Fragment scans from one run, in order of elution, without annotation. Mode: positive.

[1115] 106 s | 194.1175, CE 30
- Large, above 30% of base peak: 135.0440	194.1196
- Small, below 10%: 98.0600

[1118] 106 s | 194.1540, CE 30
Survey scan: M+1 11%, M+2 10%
- Large, above 30% of base peak: 194.1539
- Small, below 10%: 84.0443	98.0603	135.0440

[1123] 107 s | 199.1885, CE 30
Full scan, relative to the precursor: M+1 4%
- Large, above 30% of base peak: 199.1887
- Small, below 10%: 74.0965	80.9478	100.0755

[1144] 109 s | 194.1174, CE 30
- Large, above 30% of base peak: 135.0440	194.1202
- Small, below 10%: 84.0445	98.0598

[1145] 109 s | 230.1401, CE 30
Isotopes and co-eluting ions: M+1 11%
- Large, above 30% of base peak: 230.1399
- Small, below 10%: 124.0865	148.0876	219.0215	219.0421

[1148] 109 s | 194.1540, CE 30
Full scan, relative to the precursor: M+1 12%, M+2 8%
- Large, above 30% of base peak: 194.1539
- Small, below 10%: 98.0604	135.0440

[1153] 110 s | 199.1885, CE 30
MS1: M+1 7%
- Large, above 30% of base peak: 199.1887
- Small, below 10%: 74.0964	80.9479	100.0757

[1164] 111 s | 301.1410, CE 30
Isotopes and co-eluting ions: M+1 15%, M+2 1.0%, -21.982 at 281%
- Large, above 30% of base peak: 301.1415
- Small, below 10%: 217.2859

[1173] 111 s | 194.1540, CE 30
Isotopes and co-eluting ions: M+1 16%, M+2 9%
- Large, above 30% of base peak: 194.1538
- Small, below 10%: 98.0599	135.0440

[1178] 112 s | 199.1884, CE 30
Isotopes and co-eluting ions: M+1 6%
- Large, above 30% of base peak: 199.1887
- Small, below 10%: 74.0964	80.9479	82.9447

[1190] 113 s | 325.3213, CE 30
- Large, above 30% of base peak: 80.9481	149.0235	150.0267	219.0338
- Medium, 10-30%: 195.8621

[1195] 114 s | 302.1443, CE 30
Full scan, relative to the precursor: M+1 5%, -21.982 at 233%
- Large, above 30% of base peak: 302.1437
- Small, below 10%: 80.9478	110.9350	219.0319	261.0790

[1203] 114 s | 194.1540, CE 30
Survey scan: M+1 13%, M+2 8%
- Large, above 30% of base peak: 194.1538
- Small, below 10%: 98.0600	135.0440

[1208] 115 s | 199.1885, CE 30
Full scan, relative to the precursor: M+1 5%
- Large, above 30% of base peak: 199.1886
- Small, below 10%: 74.0965	80.9480	82.9448

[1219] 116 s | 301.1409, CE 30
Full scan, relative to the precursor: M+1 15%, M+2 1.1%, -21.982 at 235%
- Large, above 30% of base peak: 301.1416
- Small, below 10%: 80.9480

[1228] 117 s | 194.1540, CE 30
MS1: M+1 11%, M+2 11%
- Large, above 30% of base peak: 194.1538
- Small, below 10%: 98.0598	135.0440

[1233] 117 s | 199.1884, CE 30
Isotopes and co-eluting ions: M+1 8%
- Large, above 30% of base peak: 199.1886
- Small, below 10%: 74.0965	80.9479	82.9448

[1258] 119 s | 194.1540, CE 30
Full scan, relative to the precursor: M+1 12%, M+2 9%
- Large, above 30% of base peak: 194.1538
- Small, below 10%: 84.0443	98.0599	135.0439

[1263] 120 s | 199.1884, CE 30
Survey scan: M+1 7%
- Large, above 30% of base peak: 199.1886
- Small, below 10%: 74.0965	80.9478	82.9449	100.0758

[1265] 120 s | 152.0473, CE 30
- Large, above 30% of base peak: 152.0471
- Small, below 10%: 124.0865	138.1537	143.8232

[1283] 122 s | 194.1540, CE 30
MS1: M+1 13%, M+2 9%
- Large, above 30% of base peak: 194.1538
- Small, below 10%: 98.0600	135.0440

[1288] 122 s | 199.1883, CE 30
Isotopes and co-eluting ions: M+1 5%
- Large, above 30% of base peak: 199.1886
- Small, below 10%: 74.0964	80.9478	100.0754

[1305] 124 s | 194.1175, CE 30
- Large, above 30% of base peak: 135.0441	194.1197
- Small, below 10%: 98.0600	138.0921

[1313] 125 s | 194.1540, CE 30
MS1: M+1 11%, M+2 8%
- Large, above 30% of base peak: 194.1538
- Small, below 10%: 84.0445	98.0597	135.0439

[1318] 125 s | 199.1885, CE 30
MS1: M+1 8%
- Large, above 30% of base peak: 199.1886
- Small, below 10%: 74.0963	80.9477

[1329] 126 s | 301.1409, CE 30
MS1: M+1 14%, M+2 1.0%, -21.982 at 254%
- Large, above 30% of base peak: 301.1414

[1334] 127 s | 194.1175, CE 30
- Large, above 30% of base peak: 135.0439	194.1199
- Small, below 10%: 98.0601

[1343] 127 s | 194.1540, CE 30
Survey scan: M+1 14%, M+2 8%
- Large, above 30% of base peak: 194.1538
- Small, below 10%: 98.0600	135.0441

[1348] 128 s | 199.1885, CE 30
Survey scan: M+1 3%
- Large, above 30% of base peak: 199.1887
- Small, below 10%: 74.0965	80.9479	82.9448	100.0755

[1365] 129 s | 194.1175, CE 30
- Large, above 30% of base peak: 135.0441	194.1200
- Small, below 10%: 98.0601

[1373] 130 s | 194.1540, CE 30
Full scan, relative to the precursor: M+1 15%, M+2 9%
- Large, above 30% of base peak: 194.1538
- Small, below 10%: 98.0599	135.0440

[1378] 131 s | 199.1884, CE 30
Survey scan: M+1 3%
- Large, above 30% of base peak: 199.1886
- Small, below 10%: 74.0964	80.9478	82.9447	100.0756

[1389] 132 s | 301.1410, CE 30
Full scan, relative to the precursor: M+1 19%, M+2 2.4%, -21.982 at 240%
- Large, above 30% of base peak: 301.1416
- Small, below 10%: 137.8165

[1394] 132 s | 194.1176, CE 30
- Large, above 30% of base peak: 135.0440	194.1199
- Medium, 10-30%: 98.0604
- Small, below 10%: 138.0912

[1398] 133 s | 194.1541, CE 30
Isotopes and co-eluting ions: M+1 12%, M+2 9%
- Large, above 30% of base peak: 194.1538
- Small, below 10%: 98.0600	135.0440

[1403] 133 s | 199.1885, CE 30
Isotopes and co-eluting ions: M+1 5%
- Large, above 30% of base peak: 199.1887
- Small, below 10%: 74.0964	80.9480	82.9449	100.0757

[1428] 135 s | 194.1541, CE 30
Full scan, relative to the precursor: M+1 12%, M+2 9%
- Large, above 30% of base peak: 194.1538
- Small, below 10%: 98.0600	135.0439

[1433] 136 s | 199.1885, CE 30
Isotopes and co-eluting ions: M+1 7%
- Large, above 30% of base peak: 199.1886
- Small, below 10%: 74.0965	80.9478	82.9448

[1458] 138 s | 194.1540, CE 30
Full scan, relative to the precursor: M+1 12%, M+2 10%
- Large, above 30% of base peak: 194.1538
- Small, below 10%: 98.0602	135.0439

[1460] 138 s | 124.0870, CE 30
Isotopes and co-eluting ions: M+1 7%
- Large, above 30% of base peak: 124.0869
- Small, below 10%: 83.0604

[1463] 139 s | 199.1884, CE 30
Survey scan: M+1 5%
- Large, above 30% of base peak: 199.1886
- Small, below 10%: 74.0964	80.9480	82.9447	100.0755

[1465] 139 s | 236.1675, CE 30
- Large, above 30% of base peak: 104.0706	219.0478	236.1679
- Medium, 10-30%: 171.1195
- Small, below 10%: 133.1040	135.0831	141.0009	233.2024

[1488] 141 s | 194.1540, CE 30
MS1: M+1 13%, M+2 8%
- Large, above 30% of base peak: 194.1538
- Small, below 10%: 98.0599	135.0440

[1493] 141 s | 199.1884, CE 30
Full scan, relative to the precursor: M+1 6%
- Large, above 30% of base peak: 199.1886
- Small, below 10%: 74.0964	80.9478	100.0756

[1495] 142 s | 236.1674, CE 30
- Large, above 30% of base peak: 104.0706	219.0461	236.1668
- Medium, 10-30%: 171.1198
- Small, below 10%: 99.9584	133.1043	135.0839	141.0007	219.0221

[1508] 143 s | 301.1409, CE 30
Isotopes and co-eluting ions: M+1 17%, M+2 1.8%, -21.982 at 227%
- Large, above 30% of base peak: 301.1414

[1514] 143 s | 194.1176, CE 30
- Large, above 30% of base peak: 135.0439	194.1198
- Small, below 10%: 98.0601

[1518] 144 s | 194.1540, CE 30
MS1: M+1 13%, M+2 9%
- Large, above 30% of base peak: 194.1538
- Small, below 10%: 98.0598	135.0440

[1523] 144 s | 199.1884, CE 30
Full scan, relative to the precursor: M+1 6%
- Large, above 30% of base peak: 199.1887
- Small, below 10%: 74.0965	80.9479	82.9449	100.0760

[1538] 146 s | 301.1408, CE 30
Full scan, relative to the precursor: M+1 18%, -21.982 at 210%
- Large, above 30% of base peak: 301.1414
- Small, below 10%: 219.7576

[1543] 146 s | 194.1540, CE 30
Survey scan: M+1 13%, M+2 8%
- Large, above 30% of base peak: 194.1538
- Small, below 10%: 98.0601	135.0440

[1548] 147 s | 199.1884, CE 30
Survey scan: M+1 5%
- Large, above 30% of base peak: 199.1886
- Small, below 10%: 74.0964	80.9479	82.9448	100.0756

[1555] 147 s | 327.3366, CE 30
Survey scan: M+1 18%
- Large, above 30% of base peak: 80.9478
- Medium, 10-30%: 116.8516	314.7315

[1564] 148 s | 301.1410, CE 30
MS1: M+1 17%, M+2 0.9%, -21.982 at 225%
- Large, above 30% of base peak: 301.1414
- Small, below 10%: 219.2727

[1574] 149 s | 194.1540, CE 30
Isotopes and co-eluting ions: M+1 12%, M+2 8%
- Large, above 30% of base peak: 194.1538
- Small, below 10%: 98.0599	135.0441

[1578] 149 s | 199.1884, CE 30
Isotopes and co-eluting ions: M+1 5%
- Large, above 30% of base peak: 199.1886
- Small, below 10%: 74.0964	80.9479	82.9449	100.0758

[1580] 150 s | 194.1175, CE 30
- Large, above 30% of base peak: 135.0441	194.1202
- Medium, 10-30%: 98.0601

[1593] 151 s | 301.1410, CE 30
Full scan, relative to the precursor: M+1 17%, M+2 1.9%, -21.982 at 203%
- Large, above 30% of base peak: 301.1414
- Small, below 10%: 220.0865

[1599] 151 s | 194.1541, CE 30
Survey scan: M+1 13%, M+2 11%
- Large, above 30% of base peak: 194.1539
- Small, below 10%: 98.0599	135.0439

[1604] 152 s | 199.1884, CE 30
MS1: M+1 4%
- Large, above 30% of base peak: 199.1887
- Small, below 10%: 74.0964	80.9479	82.9448	100.0756

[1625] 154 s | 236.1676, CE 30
- Large, above 30% of base peak: 104.0706	219.0477	236.1684
- Medium, 10-30%: 133.1044	171.1202
- Small, below 10%: 135.0837	141.0002	171.0917	219.0030	219.0248

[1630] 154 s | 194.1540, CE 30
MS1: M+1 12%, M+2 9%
- Large, above 30% of base peak: 194.1539
- Small, below 10%: 98.0601	135.0440

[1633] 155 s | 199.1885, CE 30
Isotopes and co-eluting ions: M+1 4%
- Large, above 30% of base peak: 199.1887
- Small, below 10%: 74.0964	80.9482	82.9449	100.0757

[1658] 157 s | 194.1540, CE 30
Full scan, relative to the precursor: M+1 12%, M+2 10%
- Large, above 30% of base peak: 194.1538
- Small, below 10%: 84.0441	98.0602	135.0440

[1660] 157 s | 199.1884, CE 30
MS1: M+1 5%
- Large, above 30% of base peak: 199.1886
- Small, below 10%: 74.0964	80.9479	82.9447	100.0755

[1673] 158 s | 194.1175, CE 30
- Large, above 30% of base peak: 135.0439	194.1203
- Small, below 10%: 98.0600	138.0921

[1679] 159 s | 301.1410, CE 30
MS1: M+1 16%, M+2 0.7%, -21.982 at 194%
- Large, above 30% of base peak: 301.1414
- Small, below 10%: 219.2716

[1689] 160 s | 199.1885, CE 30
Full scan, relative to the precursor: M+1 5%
- Large, above 30% of base peak: 199.1887
- Small, below 10%: 74.0965	80.9479	82.9449	100.0756

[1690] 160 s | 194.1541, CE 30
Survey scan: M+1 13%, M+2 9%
- Large, above 30% of base peak: 194.1538
- Small, below 10%: 98.0600	135.0438

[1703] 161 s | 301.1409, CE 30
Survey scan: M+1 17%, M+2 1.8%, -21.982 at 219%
- Large, above 30% of base peak: 301.1412
- Small, below 10%: 80.9479

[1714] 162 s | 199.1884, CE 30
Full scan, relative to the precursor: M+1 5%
- Large, above 30% of base peak: 199.1886
- Small, below 10%: 74.0966	80.9476	82.9449	100.0756

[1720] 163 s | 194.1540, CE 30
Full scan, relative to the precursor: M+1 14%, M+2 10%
- Large, above 30% of base peak: 194.1538
- Small, below 10%: 98.0598	135.0440

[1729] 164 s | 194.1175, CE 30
- Large, above 30% of base peak: 135.0439	194.1199
- Small, below 10%: 98.0600

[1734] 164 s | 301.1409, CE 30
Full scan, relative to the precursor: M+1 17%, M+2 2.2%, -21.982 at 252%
- Large, above 30% of base peak: 301.1413

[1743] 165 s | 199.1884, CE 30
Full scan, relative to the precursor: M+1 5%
- Large, above 30% of base peak: 199.1887
- Small, below 10%: 74.0964	80.9482	82.9448

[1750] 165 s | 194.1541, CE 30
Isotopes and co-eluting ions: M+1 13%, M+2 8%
- Large, above 30% of base peak: 194.1538
- Small, below 10%: 84.0445	98.0599	135.0440

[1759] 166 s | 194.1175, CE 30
- Large, above 30% of base peak: 135.0440	194.1201
- Small, below 10%: 98.0599

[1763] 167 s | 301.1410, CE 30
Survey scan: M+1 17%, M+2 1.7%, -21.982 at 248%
- Large, above 30% of base peak: 301.1414
- Small, below 10%: 220.0890

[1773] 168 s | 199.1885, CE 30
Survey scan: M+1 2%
- Large, above 30% of base peak: 199.1887
- Small, below 10%: 74.0965	80.9478	82.9447	100.0756

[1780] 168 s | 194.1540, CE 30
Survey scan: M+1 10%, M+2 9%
- Large, above 30% of base peak: 194.1539
- Small, below 10%: 98.0603	135.0441

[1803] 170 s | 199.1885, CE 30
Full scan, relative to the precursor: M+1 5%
- Large, above 30% of base peak: 199.1886
- Small, below 10%: 74.0963	80.9478	82.9448	100.0755

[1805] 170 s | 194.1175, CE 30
- Large, above 30% of base peak: 135.0440	194.1203
- Medium, 10-30%: 98.0600
- Small, below 10%: 104.0704

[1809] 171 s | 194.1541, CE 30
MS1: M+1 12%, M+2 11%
- Large, above 30% of base peak: 194.1539
- Small, below 10%: 98.0600	135.0440

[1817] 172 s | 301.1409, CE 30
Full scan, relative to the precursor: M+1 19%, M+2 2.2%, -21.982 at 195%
- Large, above 30% of base peak: 301.1413
- Small, below 10%: 220.0860

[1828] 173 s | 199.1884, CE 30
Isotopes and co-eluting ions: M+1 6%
- Large, above 30% of base peak: 199.1886
- Small, below 10%: 74.0964	80.9478	82.9448	100.0754

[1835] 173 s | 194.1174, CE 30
- Large, above 30% of base peak: 194.1201
- Medium, 10-30%: 98.0599	135.0439

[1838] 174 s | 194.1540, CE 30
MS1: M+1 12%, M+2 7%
- Large, above 30% of base peak: 194.1538
- Small, below 10%: 98.0601	135.0438

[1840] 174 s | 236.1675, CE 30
- Large, above 30% of base peak: 104.0706	219.0476	236.1680
- Medium, 10-30%: 133.1042	141.0001	171.1202
- Small, below 10%: 134.9428	135.0842	219.0247

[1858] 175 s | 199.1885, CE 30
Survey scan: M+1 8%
- Large, above 30% of base peak: 199.1887
- Small, below 10%: 74.0965	80.9480	82.9446	100.0757

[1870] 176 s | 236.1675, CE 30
- Large, above 30% of base peak: 104.0706	219.0471	236.1674
- Medium, 10-30%: 133.1041	141.0005	171.1198
- Small, below 10%: 95.0487	135.0836	177.1382	219.0221

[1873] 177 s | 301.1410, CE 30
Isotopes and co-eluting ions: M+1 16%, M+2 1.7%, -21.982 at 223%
- Large, above 30% of base peak: 301.1412
- Small, below 10%: 214.7906

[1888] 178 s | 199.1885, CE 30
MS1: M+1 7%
- Large, above 30% of base peak: 199.1887
- Small, below 10%: 74.0965	80.9478	82.9449	100.0756

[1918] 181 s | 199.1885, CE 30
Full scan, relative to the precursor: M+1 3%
- Large, above 30% of base peak: 199.1886
- Small, below 10%: 74.0964	80.9477	82.9447

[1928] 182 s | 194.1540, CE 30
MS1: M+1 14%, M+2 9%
- Large, above 30% of base peak: 194.1538
- Small, below 10%: 98.0599	104.0703	135.0439

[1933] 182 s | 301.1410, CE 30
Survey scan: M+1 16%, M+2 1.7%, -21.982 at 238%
- Large, above 30% of base peak: 301.1412
- Small, below 10%: 216.8022

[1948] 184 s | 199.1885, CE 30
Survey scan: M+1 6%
- Large, above 30% of base peak: 199.1887
- Small, below 10%: 74.0964	80.9480	82.9448	100.0756

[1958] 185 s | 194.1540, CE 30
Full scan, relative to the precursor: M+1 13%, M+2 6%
- Large, above 30% of base peak: 194.1539
- Small, below 10%: 98.0602	104.0706	135.0440

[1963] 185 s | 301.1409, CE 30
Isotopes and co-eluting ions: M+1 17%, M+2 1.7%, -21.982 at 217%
- Large, above 30% of base peak: 301.1411
- Small, below 10%: 220.0764

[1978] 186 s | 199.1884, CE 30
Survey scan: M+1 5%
- Large, above 30% of base peak: 199.1886
- Small, below 10%: 74.0965	80.9478	82.9448	100.0758

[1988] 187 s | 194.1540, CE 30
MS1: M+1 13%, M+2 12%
- Large, above 30% of base peak: 194.1538
- Small, below 10%: 98.0598	135.0441

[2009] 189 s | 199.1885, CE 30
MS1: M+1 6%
- Large, above 30% of base peak: 199.1886
- Small, below 10%: 74.0964	80.9480	82.9449	100.0753

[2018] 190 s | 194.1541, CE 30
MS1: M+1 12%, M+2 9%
- Large, above 30% of base peak: 194.1539
- Small, below 10%: 98.0602	104.0705	135.0440

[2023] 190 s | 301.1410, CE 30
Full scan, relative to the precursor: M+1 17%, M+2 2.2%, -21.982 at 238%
- Large, above 30% of base peak: 301.1413
- Small, below 10%: 216.7934

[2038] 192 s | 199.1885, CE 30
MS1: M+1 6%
- Large, above 30% of base peak: 199.1886
- Small, below 10%: 74.0964	80.9480	82.9449

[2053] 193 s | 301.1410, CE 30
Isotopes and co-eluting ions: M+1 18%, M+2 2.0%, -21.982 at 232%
- Large, above 30% of base peak: 301.1413
- Small, below 10%: 220.0623

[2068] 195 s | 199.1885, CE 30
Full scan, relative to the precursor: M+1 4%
- Large, above 30% of base peak: 199.1887
- Small, below 10%: 74.0965	80.9479	82.9448	100.0755

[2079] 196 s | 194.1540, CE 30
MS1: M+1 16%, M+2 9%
- Large, above 30% of base peak: 194.1539
- Small, below 10%: 98.0598	135.0441

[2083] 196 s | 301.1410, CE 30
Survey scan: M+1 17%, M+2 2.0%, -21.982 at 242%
- Large, above 30% of base peak: 301.1413
- Small, below 10%: 214.7791

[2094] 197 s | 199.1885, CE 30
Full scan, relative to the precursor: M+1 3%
- Large, above 30% of base peak: 199.1887
- Small, below 10%: 74.0964	80.9478	82.9449

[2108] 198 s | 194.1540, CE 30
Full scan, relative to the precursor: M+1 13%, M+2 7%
- Large, above 30% of base peak: 194.1538
- Small, below 10%: 98.0601	135.0440

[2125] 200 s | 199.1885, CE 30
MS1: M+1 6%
- Large, above 30% of base peak: 199.1886
- Small, below 10%: 74.0964	80.9477	82.9448	100.0755

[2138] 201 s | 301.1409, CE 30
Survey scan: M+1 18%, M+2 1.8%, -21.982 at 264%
- Large, above 30% of base peak: 301.1411
- Small, below 10%: 214.7650

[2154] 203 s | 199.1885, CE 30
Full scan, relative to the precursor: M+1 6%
- Large, above 30% of base peak: 199.1886
- Small, below 10%: 74.0964	80.9478	82.9448	100.0757

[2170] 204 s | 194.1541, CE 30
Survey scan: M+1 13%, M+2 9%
- Large, above 30% of base peak: 194.1539
- Small, below 10%: 98.0600	104.0705	135.0439

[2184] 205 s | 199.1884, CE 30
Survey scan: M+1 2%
- Large, above 30% of base peak: 199.1886
- Small, below 10%: 74.0965	80.9479	82.9448	100.0757

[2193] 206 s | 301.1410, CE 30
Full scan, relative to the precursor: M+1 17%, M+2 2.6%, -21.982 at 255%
- Large, above 30% of base peak: 301.1412
- Small, below 10%: 214.7666

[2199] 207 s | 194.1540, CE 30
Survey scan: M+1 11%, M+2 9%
- Large, above 30% of base peak: 194.1538
- Small, below 10%: 98.0602	104.0707	135.0441	138.0915

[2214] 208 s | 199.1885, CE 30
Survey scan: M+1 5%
- Large, above 30% of base peak: 199.1886
- Small, below 10%: 74.0964	80.9479	82.9448	100.0754

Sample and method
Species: Homo sapiens
Instrument: Thermo Q Exactive HF hybrid Orbitrap
Treatment: fatty acid supplementation
Material: iPSC-derived cardiomyocytes
Genotype: HADHA mutant
Time: 6 days
Method: reversed phase C18, positive mode
Mass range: lowmz
Title: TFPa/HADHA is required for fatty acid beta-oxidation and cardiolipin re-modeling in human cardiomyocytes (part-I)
